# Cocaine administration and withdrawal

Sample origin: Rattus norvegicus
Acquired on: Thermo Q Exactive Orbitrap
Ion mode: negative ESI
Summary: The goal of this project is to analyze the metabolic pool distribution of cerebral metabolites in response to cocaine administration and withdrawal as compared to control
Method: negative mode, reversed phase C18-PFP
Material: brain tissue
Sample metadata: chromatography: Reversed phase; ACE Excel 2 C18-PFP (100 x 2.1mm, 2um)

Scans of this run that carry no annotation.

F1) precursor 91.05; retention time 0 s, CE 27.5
moz 59.02, ab 5.5
moz 70.97, ab 10.7
moz 89.11, ab 3.6
moz 90.93, ab 100.0

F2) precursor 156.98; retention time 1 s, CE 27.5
moz 95.07, ab 1.4
moz 99.07, ab 0.6
moz 112.31, ab 2.1
moz 113.10, ab 6.5
moz 129.02, ab 0.8
moz 138.02, ab 2.9
moz 139.00, ab 5.3
moz 142.15, ab 0.7
moz 157.04, ab 100.0

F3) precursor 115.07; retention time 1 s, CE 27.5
moz 58.91, ab 0.5
moz 70.95, ab 2.0
moz 86.95, ab 0.6
moz 96.95, ab 1.6
moz 114.94, ab 100.0

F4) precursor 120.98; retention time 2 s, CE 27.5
moz 76.94, ab 4.6
moz 92.92, ab 0.8
moz 120.92, ab 100.0

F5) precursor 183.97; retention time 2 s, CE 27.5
moz 89.03, ab 53.9
moz 97.19, ab 17.1
moz 101.16, ab 8.9
moz 110.96, ab 7.7
moz 113.05, ab 6.3
moz 121.06, ab 10.9
moz 125.12, ab 7.7
moz 139.10, ab 80.3
moz 139.97, ab 9.8
moz 153.21, ab 8.0
moz 155.03, ab 10.2
moz 156.08, ab 18.1
moz 164.95, ab 100.0
moz 165.87, ab 15.0

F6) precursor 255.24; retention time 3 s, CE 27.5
moz 191.94, ab 6.7
moz 193.07, ab 5.5
moz 210.26, ab 5.7
moz 211.23, ab 6.7
moz 212.09, ab 4.4
moz 222.28, ab 4.7
moz 224.84, ab 5.6
moz 236.90, ab 100.0
moz 237.84, ab 22.7
moz 245.07, ab 4.1
moz 255.17, ab 31.2

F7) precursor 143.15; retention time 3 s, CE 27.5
moz 80.98, ab 1.3
moz 97.09, ab 0.9
moz 98.99, ab 7.0
moz 102.98, ab 1.8
moz 113.05, ab 0.8
moz 115.12, ab 0.5
moz 125.00, ab 4.1
moz 142.98, ab 100.0

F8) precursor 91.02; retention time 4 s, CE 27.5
moz 59.12, ab 2.6
moz 70.91, ab 7.0
moz 88.91, ab 1.6
moz 90.96, ab 100.0

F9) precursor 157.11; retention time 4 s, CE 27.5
moz 58.97, ab 0.6
moz 70.93, ab 1.7
moz 97.92, ab 1.0
moz 100.83, ab 1.2
moz 112.06, ab 1.2
moz 112.99, ab 5.0
moz 114.24, ab 1.6
moz 117.09, ab 0.7
moz 129.02, ab 0.8
moz 138.23, ab 2.4
moz 139.10, ab 7.6
moz 157.15, ab 100.0

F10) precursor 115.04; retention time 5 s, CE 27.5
moz 70.92, ab 1.3
moz 114.99, ab 100.0

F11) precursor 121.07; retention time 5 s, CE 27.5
moz 76.98, ab 1.9
moz 78.08, ab 0.5
moz 120.87, ab 100.0

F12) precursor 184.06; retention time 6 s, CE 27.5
moz 57.11, ab 11.1
moz 68.99, ab 12.7
moz 89.05, ab 55.8
moz 101.05, ab 38.8
moz 109.02, ab 14.2
moz 111.11, ab 10.8
moz 125.12, ab 17.4
moz 139.13, ab 100.0
moz 139.94, ab 17.5
moz 140.99, ab 38.0
moz 150.95, ab 19.7
moz 156.01, ab 16.5
moz 164.92, ab 74.9
moz 165.64, ab 18.4

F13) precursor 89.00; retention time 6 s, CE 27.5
moz 88.06, ab 9.1
moz 89.02, ab 100.0

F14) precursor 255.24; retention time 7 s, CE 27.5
moz 167.14, ab 5.8
moz 180.11, ab 6.4
moz 185.18, ab 5.9
moz 193.09, ab 6.7
moz 210.99, ab 13.3
moz 212.99, ab 4.1
moz 233.70, ab 4.8
moz 235.91, ab 6.9
moz 236.87, ab 100.0
moz 237.79, ab 8.9
moz 238.45, ab 5.0
moz 240.04, ab 8.4
moz 246.36, ab 7.8
moz 255.15, ab 28.4

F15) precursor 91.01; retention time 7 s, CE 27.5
moz 58.94, ab 5.5
moz 70.93, ab 6.0
moz 89.03, ab 2.7
moz 90.92, ab 100.0

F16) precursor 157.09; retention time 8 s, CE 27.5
moz 84.99, ab 0.6
moz 87.04, ab 0.8
moz 99.06, ab 1.1
moz 100.89, ab 0.6
moz 110.04, ab 1.1
moz 111.15, ab 0.8
moz 112.18, ab 1.8
moz 113.04, ab 4.5
moz 128.00, ab 0.9
moz 128.99, ab 0.8
moz 138.09, ab 0.9
moz 139.12, ab 1.7
moz 157.00, ab 100.0

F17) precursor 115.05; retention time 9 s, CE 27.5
moz 70.96, ab 2.6
moz 96.99, ab 1.1
moz 115.00, ab 100.0

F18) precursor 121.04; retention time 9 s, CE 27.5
moz 76.89, ab 3.5
moz 120.88, ab 100.0

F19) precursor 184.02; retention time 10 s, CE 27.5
moz 57.10, ab 8.5
moz 88.96, ab 47.9
moz 100.94, ab 17.2
moz 109.09, ab 7.0
moz 123.06, ab 5.2
moz 124.37, ab 6.8
moz 124.98, ab 6.1
moz 139.06, ab 100.0
moz 140.01, ab 11.5
moz 141.40, ab 10.0
moz 154.82, ab 7.5
moz 165.03, ab 40.0
moz 165.93, ab 15.6
moz 167.06, ab 10.1

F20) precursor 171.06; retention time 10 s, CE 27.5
moz 96.90, ab 1.1
moz 99.05, ab 2.1
moz 107.81, ab 1.5
moz 109.05, ab 3.9
moz 111.14, ab 1.1
moz 113.05, ab 3.4
moz 124.86, ab 3.8
moz 125.85, ab 2.2
moz 127.01, ab 32.4
moz 128.03, ab 3.8
moz 152.13, ab 5.7
moz 152.97, ab 22.7
moz 154.08, ab 1.9
moz 171.01, ab 100.0

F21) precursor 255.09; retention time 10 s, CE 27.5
moz 85.02, ab 5.7
moz 112.79, ab 5.8
moz 183.25, ab 7.3
moz 195.04, ab 5.8
moz 210.02, ab 3.2
moz 210.87, ab 9.0
moz 227.18, ab 5.2
moz 234.91, ab 3.0
moz 236.31, ab 25.8
moz 236.95, ab 100.0
moz 237.82, ab 7.4
moz 245.78, ab 54.1
moz 246.73, ab 4.2
moz 255.16, ab 31.1

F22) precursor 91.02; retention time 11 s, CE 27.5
moz 59.04, ab 4.0
moz 70.85, ab 7.8
moz 88.88, ab 3.2
moz 90.98, ab 100.0

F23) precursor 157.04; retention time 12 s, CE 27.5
moz 72.89, ab 0.8
moz 91.95, ab 0.7
moz 111.02, ab 1.5
moz 112.79, ab 8.5
moz 116.92, ab 0.7
moz 126.17, ab 0.9
moz 139.00, ab 4.1
moz 157.06, ab 100.0

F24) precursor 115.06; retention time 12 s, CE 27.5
moz 58.89, ab 0.6
moz 71.02, ab 2.0
moz 96.99, ab 2.5
moz 114.97, ab 100.0

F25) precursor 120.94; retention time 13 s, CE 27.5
moz 76.98, ab 5.3
moz 120.96, ab 100.0

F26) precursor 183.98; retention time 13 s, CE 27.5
moz 57.02, ab 9.9
moz 69.01, ab 14.3
moz 88.93, ab 53.3
moz 97.01, ab 18.2
moz 109.02, ab 26.4
moz 123.13, ab 10.2
moz 125.12, ab 27.0
moz 126.17, ab 8.7
moz 138.88, ab 100.0
moz 139.91, ab 24.4
moz 140.83, ab 19.8
moz 155.13, ab 15.5
moz 165.03, ab 76.6
moz 166.07, ab 15.6

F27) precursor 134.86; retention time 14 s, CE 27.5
moz 73.24, ab 1.3
moz 78.91, ab 4.6
moz 90.98, ab 49.7
moz 92.99, ab 3.5
moz 94.87, ab 15.6
moz 100.99, ab 4.6
moz 102.88, ab 11.9
moz 106.94, ab 11.0
moz 115.79, ab 5.6
moz 116.98, ab 10.3
moz 135.02, ab 100.0

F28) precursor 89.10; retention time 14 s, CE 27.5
moz 88.03, ab 15.2
moz 88.98, ab 100.0

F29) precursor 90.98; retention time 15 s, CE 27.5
moz 58.91, ab 4.1
moz 70.96, ab 4.4
moz 89.08, ab 2.7
moz 90.93, ab 100.0

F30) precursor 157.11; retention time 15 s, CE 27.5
moz 94.97, ab 1.5
moz 97.02, ab 0.9
moz 98.98, ab 2.3
moz 101.00, ab 1.4
moz 111.01, ab 3.0
moz 112.06, ab 0.7
moz 112.99, ab 9.8
moz 129.09, ab 0.7
moz 138.25, ab 1.8
moz 138.97, ab 9.1
moz 157.13, ab 100.0
